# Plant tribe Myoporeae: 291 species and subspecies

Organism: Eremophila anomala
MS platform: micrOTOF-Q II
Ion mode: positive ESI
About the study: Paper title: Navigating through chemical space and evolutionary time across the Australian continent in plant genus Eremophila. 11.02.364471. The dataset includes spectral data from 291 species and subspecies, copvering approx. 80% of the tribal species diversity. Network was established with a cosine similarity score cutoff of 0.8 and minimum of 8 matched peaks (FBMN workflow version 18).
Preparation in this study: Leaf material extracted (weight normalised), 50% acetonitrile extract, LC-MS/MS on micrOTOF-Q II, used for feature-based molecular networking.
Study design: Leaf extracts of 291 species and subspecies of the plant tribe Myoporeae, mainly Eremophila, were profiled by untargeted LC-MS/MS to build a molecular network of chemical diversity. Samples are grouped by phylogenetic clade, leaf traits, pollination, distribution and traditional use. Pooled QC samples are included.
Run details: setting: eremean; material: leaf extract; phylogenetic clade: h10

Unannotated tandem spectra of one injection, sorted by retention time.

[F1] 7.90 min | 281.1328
(95.013) 1000; (107.086) 275;
(135.080) 165; (199.113) 59;
(96.016) 59; (227.107) 50;
(151.040) 45; (217.124) 40;
(171.080) 32; (97.063) 30;
(149.096) 29; (91.055) 27;
(99.046) 27; (123.043) 27;
(245.118) 26; (95.081) 24;
(83.049) 21; (171.115) 21;
(147.081) 20

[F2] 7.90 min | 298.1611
(95.013) 1000; (245.115) 361;
(107.087) 291; (135.084) 290;
(217.120) 231; (167.074) 199;
(151.039) 142; (227.108) 140;
(199.113) 136; (246.119) 121;
(95.049) 107; (99.041) 96;
(263.136) 89; (149.102) 77;
(149.061) 75; (165.094) 72;
(200.114) 67; (151.112) 64;
(81.069) 61; (96.019) 61;
(133.099) 61; (93.068) 53;
(87.049) 51; (172.113) 48;
(218.130) 48; (123.115) 48;
(95.085) 46; (171.127) 46;
(175.086) 46; (157.068) 45;
(163.121) 43; (183.115) 43

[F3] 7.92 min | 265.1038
(95.013) 1000; (107.085) 271;
(135.081) 130; (96.018) 77;
(136.084) 35; (151.041) 34;
(108.087) 29; (149.095) 29;
(123.045) 29; (159.083) 29;
(93.070) 29; (199.113) 28;
(81.070) 27; (171.084) 26;
(79.056) 22; (99.046) 22

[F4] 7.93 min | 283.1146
(95.013) 1000; (107.085) 250;
(135.082) 143; (95.047) 91;
(96.016) 91; (83.049) 61;
(123.039) 58; (81.069) 56;
(217.125) 48; (147.082) 46;
(149.089) 42; (203.113) 42;
(125.057) 42; (171.118) 42;
(67.056) 41; (108.082) 40;
(171.081) 39; (171.149) 39;
(79.056) 36; (133.099) 36;
(199.112) 36; (93.068) 36;
(151.040) 35; (69.034) 33;
(157.061) 33; (136.083) 32;
(246.130) 32; (227.108) 31;
(191.114) 30; (200.111) 30;
(213.103) 30

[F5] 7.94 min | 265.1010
(95.012) 1000; (107.085) 256;
(135.080) 142; (96.017) 104;
(136.082) 63; (81.069) 47;
(99.043) 41; (97.067) 41;
(171.079) 39; (149.098) 37;
(108.091) 36; (147.078) 32;
(151.039) 30; (123.041) 28;
(79.054) 28; (96.055) 25;
(143.084) 24; (129.069) 23;
(227.107) 23; (199.113) 23;
(93.069) 22; (189.095) 21;
(117.067) 20

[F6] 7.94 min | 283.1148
(95.013) 1000; (107.085) 227;
(135.080) 127; (95.051) 100;
(96.018) 82; (151.042) 68;
(108.087) 64; (81.069) 51;
(80.056) 48; (161.099) 46;
(99.043) 44; (181.098) 44;
(227.122) 42; (217.114) 40;
(113.033) 39; (91.059) 38;
(133.097) 38

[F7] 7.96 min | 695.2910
(291.086) 1000; (167.035) 655;
(177.054) 625; (97.028) 347;
(309.101) 242; (207.139) 234;
(292.091) 177; (178.059) 74;
(339.109) 59; (207.065) 57;
(168.035) 53; (293.113) 33;
(208.147) 31; (321.096) 31;
(227.088) 31; (245.079) 31;
(273.073) 31; (520.182) 30;
(293.160) 29; (187.110) 27;
(255.071) 27

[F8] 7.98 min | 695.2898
(291.087) 1000; (167.033) 760;
(177.056) 710; (309.100) 408;
(97.028) 236; (292.088) 235;
(207.139) 208; (245.080) 85;
(208.137) 73; (178.059) 71;
(273.079) 57; (310.102) 52;
(189.094) 48; (168.040) 43;
(179.061) 39; (98.031) 38;
(225.148) 36; (207.063) 34;
(327.181) 32; (366.176) 32;
(263.145) 30; (217.080) 29;
(246.120) 29; (339.115) 29;
(341.121) 29; (151.036) 27

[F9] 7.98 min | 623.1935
(299.092) 1000; (315.086) 973;
(316.088) 223; (477.141) 164;
(300.093) 131; (85.030) 117;
(177.056) 114; (298.990) 73;
(301.095) 58; (316.049) 55;
(479.155) 50; (299.243) 49;
(478.146) 49

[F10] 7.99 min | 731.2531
(427.099) 1000; (731.258) 654;
(207.064) 651; (713.253) 491;
(445.108) 312; (695.237) 292;
(714.253) 241; (677.237) 240;
(428.103) 239; (696.236) 188;
(695.322) 166; (369.126) 143;
(149.097) 133; (409.104) 133;
(659.211) 125; (177.056) 112;
(678.227) 103; (623.226) 89;
(714.367) 87; (208.069) 83;
(624.219) 82; (660.217) 82;
(446.119) 76; (629.206) 76;
(515.079) 76; (715.261) 70;
(511.146) 66; (429.098) 63;
(678.297) 63; (379.079) 62;
(575.177) 62; (207.139) 61;
(391.078) 59; (647.212) 58;
(529.133) 57; (642.270) 56

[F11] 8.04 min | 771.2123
(207.065) 1000; (427.101) 705;
(771.205) 411; (753.192) 263;
(428.107) 251; (445.113) 190;
(208.069) 160; (754.204) 139;
(409.087) 132; (735.191) 124;
(717.236) 121; (681.180) 107;
(736.211) 101; (547.141) 86;
(446.115) 80; (718.177) 72;
(687.165) 68; (633.186) 59;
(356.203) 56; (355.089) 55;
(493.119) 55; (737.177) 55;
(410.057) 53; (755.161) 53;
(529.142) 52; (705.169) 51;
(175.039) 49; (385.130) 49;
(735.114) 49

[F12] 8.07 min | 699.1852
(331.083) 1000; (207.067) 368;
(332.080) 231; (331.182) 84;
(333.127) 81; (699.181) 74;
(369.108) 49; (208.078) 46;
(333.092) 37; (493.119) 37;
(330.885) 35

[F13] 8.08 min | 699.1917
(331.082) 1000; (207.068) 235;
(332.083) 206; (699.202) 91;
(177.051) 46; (208.066) 38;
(369.132) 34; (333.085) 33;
(311.136) 24; (361.116) 24;
(316.052) 24

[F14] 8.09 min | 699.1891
(331.083) 1000; (207.067) 359;
(332.085) 225; (177.054) 202;
(369.115) 102; (699.192) 96;
(361.090) 76; (325.118) 37;
(339.106) 35; (208.074) 34;
(493.189) 31

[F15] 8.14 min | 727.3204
(207.067) 1000; (167.033) 555;
(321.098) 510; (97.031) 150;
(322.106) 135; (713.236) 135;
(369.117) 127; (227.165) 126;
(339.107) 117; (695.231) 116;
(275.095) 111; (427.099) 110;
(445.123) 101; (209.150) 78;
(322.153) 76; (511.114) 73;
(659.217) 70; (208.072) 68;
(511.194) 61; (155.067) 59;
(168.040) 57; (303.086) 57;
(237.151) 56; (276.111) 52;
(340.117) 49; (623.229) 49;
(623.308) 45; (276.200) 44;
(381.279) 43; (475.127) 43;
(605.202) 42; (501.174) 41;
(249.113) 40; (529.144) 40

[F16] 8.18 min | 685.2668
(207.066) 1000; (299.149) 757;
(317.156) 211; (369.120) 204;
(208.068) 180; (347.075) 151;
(300.156) 145; (177.065) 99;
(281.140) 93; (351.114) 79;
(299.243) 75; (319.172) 63;
(175.038) 62; (274.127) 54;
(531.037) 54; (506.155) 52

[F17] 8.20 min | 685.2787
(299.150) 1000; (207.065) 990;
(369.114) 209; (317.159) 186;
(300.152) 138; (208.067) 134;
(347.078) 114; (370.115) 87;
(361.107) 75; (147.038) 70;
(177.055) 70; (318.163) 67;
(505.144) 62; (316.157) 59;
(163.123) 57; (297.131) 56;
(185.078) 55; (300.253) 55;
(524.162) 54; (351.104) 53

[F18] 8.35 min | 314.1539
(179.107) 1000; (133.100) 595;
(85.064) 475; (159.080) 401;
(93.069) 333; (97.029) 327;
(105.070) 312; (177.089) 304;
(203.106) 284; (99.043) 282;
(147.078) 272; (131.087) 260;
(95.049) 256; (261.109) 240;
(151.112) 228; (149.096) 226;
(215.106) 223; (121.101) 196;
(195.104) 189; (161.094) 185;
(91.053) 184; (159.108) 168;
(173.095) 160; (109.064) 155;
(153.052) 152; (135.082) 148;
(163.076) 148; (107.087) 139;
(145.101) 136; (197.115) 135;
(243.098) 135; (81.071) 134;
(163.112) 130; (178.090) 127;
(233.118) 125; (191.104) 120

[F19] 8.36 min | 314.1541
(179.107) 1000; (133.101) 491;
(203.106) 448; (177.091) 421;
(105.070) 395; (99.044) 352;
(97.030) 332; (159.082) 327;
(149.095) 319; (161.094) 287;
(95.051) 284; (131.085) 278;
(93.072) 275; (85.066) 265;
(107.086) 263; (147.083) 250;
(151.113) 239; (215.111) 192;
(91.053) 190; (261.114) 176;
(195.101) 170; (137.059) 159;
(187.114) 150; (191.102) 148;
(121.102) 142; (79.053) 138;
(135.081) 136; (134.103) 121;
(117.067) 119; (197.110) 117;
(119.084) 116; (233.121) 115;
(141.092) 113; (145.066) 111;
(173.099) 103; (95.087) 102

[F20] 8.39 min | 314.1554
(179.107) 1000; (133.101) 605;
(203.107) 428; (85.065) 411;
(99.044) 358; (105.070) 351;
(177.089) 331; (93.069) 299;
(159.082) 285; (233.117) 278;
(95.049) 248; (131.087) 248;
(161.093) 217; (147.077) 208;
(151.112) 199; (97.029) 181;
(149.097) 178; (205.119) 172;
(121.101) 170; (107.085) 168;
(163.112) 158; (215.105) 155;
(221.119) 153; (81.071) 142;
(243.100) 128; (261.115) 128;
(173.099) 126; (180.109) 126;
(119.085) 120; (145.101) 120;
(187.112) 117; (175.109) 115;
(137.059) 113; (191.110) 110;
(135.081) 106; (183.066) 106

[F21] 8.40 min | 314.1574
(179.107) 1000; (133.101) 580;
(203.108) 450; (177.090) 399;
(85.064) 340; (105.070) 330;
(131.085) 324; (99.045) 271;
(233.117) 248; (161.092) 225;
(151.110) 221; (187.113) 215;
(159.079) 211; (95.050) 198;
(147.078) 194; (195.098) 188;
(91.053) 184; (261.115) 180;
(97.027) 178; (135.080) 177;
(215.107) 170; (93.070) 167;
(123.080) 167; (243.099) 160;
(149.097) 156; (107.088) 155;
(121.063) 150; (191.105) 134;
(97.065) 132; (205.124) 120;
(81.070) 116; (197.111) 116;
(119.087) 112; (180.110) 109;
(163.114) 102; (95.083) 101

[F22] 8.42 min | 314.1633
(179.108) 1000; (133.101) 573;
(203.104) 456; (261.111) 363;
(85.064) 349; (105.070) 307;
(177.087) 268; (81.070) 265;
(161.095) 257; (99.045) 248;
(135.079) 245; (95.050) 238;
(180.109) 229; (233.123) 227;
(215.108) 216; (187.112) 213;
(151.111) 187; (149.097) 182;
(97.027) 173; (121.063) 167;
(123.079) 159; (159.079) 149;
(221.114) 145; (163.109) 143;
(209.117) 139; (191.106) 136;
(175.110) 133; (243.101) 132;
(91.055) 128; (175.072) 126;
(134.107) 121; (131.083) 120;
(183.065) 117; (213.084) 117;
(277.106) 109; (119.087) 106

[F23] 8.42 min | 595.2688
(207.065) 1000; (299.096) 312;
(208.067) 143; (369.122) 121;
(227.161) 70; (300.100) 62;
(177.063) 60; (301.107) 54;
(208.104) 49; (325.279) 39;
(81.070) 39; (177.139) 39;
(89.056) 38; (115.048) 37;
(351.109) 37; (137.080) 36;
(386.154) 35

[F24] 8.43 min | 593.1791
(299.091) 1000; (207.066) 495;
(300.092) 161; (369.116) 48;
(227.164) 47; (177.052) 43;
(301.108) 43; (299.192) 34;
(277.101) 32; (241.108) 27;
(208.076) 26; (209.056) 26;
(209.155) 26; (133.052) 24;
(299.241) 24; (139.130) 22;
(261.100) 21; (73.027) 20

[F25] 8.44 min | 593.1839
(299.092) 1000; (207.065) 222;
(300.093) 183; (301.097) 43;
(177.056) 24; (369.115) 21;
(85.029) 21

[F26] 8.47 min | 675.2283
(347.074) 1000; (348.079) 209;
(657.226) 183; (149.093) 163;
(311.146) 67; (658.219) 65;
(659.280) 58; (675.224) 50;
(345.125) 47; (345.085) 44;
(139.115) 41; (348.724) 38;
(349.073) 38; (167.098) 36;
(207.061) 36; (659.211) 36

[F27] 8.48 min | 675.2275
(347.077) 1000; (348.084) 150;
(657.206) 149; (149.094) 77;
(658.213) 65; (167.107) 43;
(311.145) 33; (659.215) 27;
(251.186) 26; (657.438) 25;
(207.064) 22; (453.925) 22;
(326.132) 21; (639.303) 20

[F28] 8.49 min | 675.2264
(347.077) 1000; (348.080) 186;
(657.217) 155; (149.097) 98;
(167.104) 38; (658.212) 38;
(81.069) 26; (311.156) 26;
(349.092) 23; (329.156) 21;
(659.237) 21; (304.270) 20

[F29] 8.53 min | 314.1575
(179.106) 1000; (133.100) 643;
(99.044) 486; (105.071) 485;
(107.085) 366; (151.112) 355;
(93.069) 334; (215.109) 307;
(95.085) 239; (187.116) 219;
(85.066) 208; (121.102) 194;
(233.116) 192; (161.095) 162;
(135.080) 156; (91.054) 155;
(109.101) 137; (183.063) 136;
(135.115) 132; (205.122) 126;
(81.069) 124; (191.107) 124;
(173.097) 123; (145.103) 122;
(279.122) 121; (197.107) 118;
(243.101) 118; (163.105) 116;
(251.127) 116; (137.056) 110;
(180.111) 110; (119.087) 94;
(134.107) 94; (173.056) 84;
(71.050) 82; (163.083) 81

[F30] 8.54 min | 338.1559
(179.106) 1000; (133.101) 558;
(105.068) 303; (151.114) 280;
(99.044) 254; (85.065) 252;
(142.049) 183; (93.070) 126;
(180.105) 116; (223.135) 107;
(205.122) 98; (161.104) 95;
(123.117) 76; (159.123) 76;
(107.085) 74; (177.128) 65;
(71.047) 63; (81.071) 61;
(83.047) 60; (145.034) 59;
(338.160) 59; (91.053) 56;
(149.135) 56; (180.990) 55;
(109.100) 51; (135.082) 50;
(133.069) 49; (121.100) 46;
(169.096) 46; (149.097) 44;
(234.111) 43; (97.067) 40;
(134.111) 40; (125.058) 40

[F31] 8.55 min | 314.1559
(179.108) 1000; (133.101) 549;
(105.070) 462; (99.043) 423;
(151.110) 340; (215.109) 251;
(85.064) 247; (107.088) 247;
(93.071) 230; (187.109) 186;
(95.085) 183; (173.094) 162;
(71.047) 149; (81.069) 142;
(251.129) 138; (121.102) 136;
(161.096) 120; (180.112) 116;
(123.116) 114; (149.095) 110;
(233.115) 105; (261.112) 103;
(145.100) 102; (243.108) 83;
(135.083) 83; (279.118) 82;
(163.073) 82; (183.064) 82;
(159.082) 80; (159.114) 78;
(219.105) 78; (191.063) 77;
(177.094) 77; (109.104) 76;
(134.103) 75; (97.067) 74

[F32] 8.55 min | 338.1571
(179.106) 1000; (133.099) 548;
(151.110) 326; (99.043) 322;
(105.070) 289; (85.066) 211;
(142.054) 115; (180.118) 109;
(223.134) 104; (205.127) 97;
(81.070) 96; (177.125) 92;
(107.083) 88; (137.060) 76;
(123.116) 73; (134.104) 69;
(123.082) 65; (121.071) 63;
(91.052) 58; (233.118) 58;
(84.046) 53; (215.110) 48;
(135.082) 47; (149.095) 47;
(197.113) 47; (93.075) 47;
(135.119) 47; (145.027) 42;
(296.150) 42; (95.086) 38;
(143.083) 38; (161.100) 37;
(159.119) 35; (131.083) 33;
(187.111) 32

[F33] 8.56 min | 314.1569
(179.107) 1000; (133.101) 668;
(99.044) 510; (107.086) 314;
(93.070) 267; (151.112) 265;
(215.109) 263; (105.068) 240;
(85.065) 231; (81.069) 180;
(121.100) 175; (233.118) 172;
(243.103) 169; (187.112) 167;
(279.123) 157; (91.055) 145;
(161.094) 136; (145.101) 131;
(251.122) 121; (180.114) 121;
(95.085) 116; (135.080) 97;
(149.098) 96; (147.114) 93;
(121.065) 93; (251.152) 90;
(119.085) 86; (173.100) 86;
(191.100) 76; (261.114) 72;
(187.076) 67; (201.093) 66;
(71.050) 66; (100.040) 66;
(157.098) 65; (261.145) 64

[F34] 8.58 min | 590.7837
(299.093) 1000; (207.066) 165;
(300.090) 103; (279.121) 89;
(86.095) 76; (297.133) 76;
(366.098) 58; (331.110) 52;
(213.124) 49; (443.227) 47;
(261.116) 44; (195.102) 44;
(529.231) 43; (87.052) 43;
(296.140) 42; (285.153) 39;
(542.288) 36; (72.081) 34;
(191.212) 33; (233.082) 33;
(510.232) 33; (413.263) 32;
(466.269) 32; (512.244) 31;
(157.130) 31; (179.110) 31;
(274.159) 31; (393.707) 30;
(585.331) 30; (312.175) 29;
(341.093) 28; (351.114) 28;
(312.917) 27; (319.235) 27;
(443.744) 27; (511.210) 27

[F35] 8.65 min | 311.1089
(135.080) 1000; (99.044) 701;
(181.084) 532; (107.084) 430;
(163.075) 416; (153.091) 394;
(177.092) 276; (195.104) 216;
(147.080) 189; (159.080) 178;
(149.096) 169; (83.048) 157;
(131.085) 155; (91.053) 154;
(85.067) 148; (111.044) 145;
(109.100) 128; (69.035) 99;
(71.049) 97; (133.100) 94;
(182.088) 90; (93.071) 86;
(119.086) 84; (97.029) 78;
(154.093) 73; (111.080) 70;
(113.023) 65; (136.085) 60;
(95.013) 57; (137.095) 54;
(105.068) 53; (79.053) 48;
(81.070) 44; (100.043) 41;
(164.077) 35; (137.119) 34

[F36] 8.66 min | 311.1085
(135.080) 1000; (99.044) 782;
(181.087) 555; (153.091) 518;
(163.076) 506; (107.086) 488;
(177.091) 267; (93.070) 196;
(85.066) 177; (111.044) 173;
(159.081) 167; (149.096) 162;
(195.098) 157; (131.085) 157;
(136.084) 140; (154.095) 134;
(71.049) 108; (182.089) 108;
(97.030) 103; (91.055) 103;
(147.080) 101; (83.049) 81;
(121.098) 79; (105.071) 74;
(111.081) 70; (109.105) 69;
(69.034) 67; (113.022) 56;
(165.090) 54; (95.052) 47;
(117.068) 47; (119.084) 46;
(164.076) 44; (81.068) 44;
(108.088) 43; (79.055) 42

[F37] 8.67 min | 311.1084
(135.080) 1000; (99.044) 722;
(153.091) 644; (181.086) 517;
(107.087) 379; (163.077) 307;
(177.088) 220; (195.105) 145;
(91.053) 144; (111.042) 129;
(131.085) 127; (71.050) 122;
(159.079) 122; (85.064) 117;
(93.071) 110; (136.086) 99;
(109.103) 95; (69.033) 89;
(95.011) 88; (133.103) 84;
(154.095) 84; (97.029) 81;
(149.098) 79; (83.051) 70;
(119.083) 69; (100.043) 61;
(113.025) 55; (108.088) 54;
(165.089) 54; (77.039) 53;
(164.079) 52; (125.098) 50;
(147.080) 49; (167.108) 49;
(79.055) 47; (105.070) 46

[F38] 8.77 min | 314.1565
(179.106) 1000; (133.101) 394;
(85.065) 221; (151.110) 208;
(99.045) 183; (105.069) 147;
(81.069) 127; (93.070) 105;
(197.117) 100; (183.064) 94;
(180.111) 82; (161.095) 78;
(134.103) 78; (107.085) 77;
(215.106) 77; (123.078) 76;
(261.108) 71; (149.092) 67;
(121.102) 65; (123.118) 60;
(109.063) 50; (121.064) 47;
(233.114) 44; (95.084) 44;
(167.099) 41; (198.122) 40;
(100.039) 38; (119.084) 36;
(251.121) 35; (95.052) 34;
(82.073) 33; (83.053) 33;
(279.132) 32; (175.106) 32;
(159.128) 31; (233.153) 31

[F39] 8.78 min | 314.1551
(179.106) 1000; (133.102) 334;
(151.110) 265; (85.065) 224;
(99.045) 194; (183.064) 180;
(105.070) 178; (161.093) 135;
(197.113) 129; (180.110) 118;
(93.071) 117; (81.071) 105;
(121.065) 83; (215.106) 71;
(167.100) 63; (123.113) 59;
(149.095) 49; (121.097) 48;
(135.114) 48; (95.050) 46;
(97.062) 41; (150.097) 39;
(79.053) 39; (107.087) 39;
(123.087) 37; (221.076) 37;
(71.053) 36; (203.108) 32;
(261.109) 32; (134.108) 30;
(109.101) 30; (143.084) 29;
(243.113) 29; (163.114) 29;
(175.114) 29; (176.108) 29

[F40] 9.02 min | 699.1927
(361.095) 1000; (177.054) 695;
(339.103) 204; (362.098) 171;
(207.065) 151; (179.057) 67;
(331.138) 62; (181.047) 52;
(383.177) 52
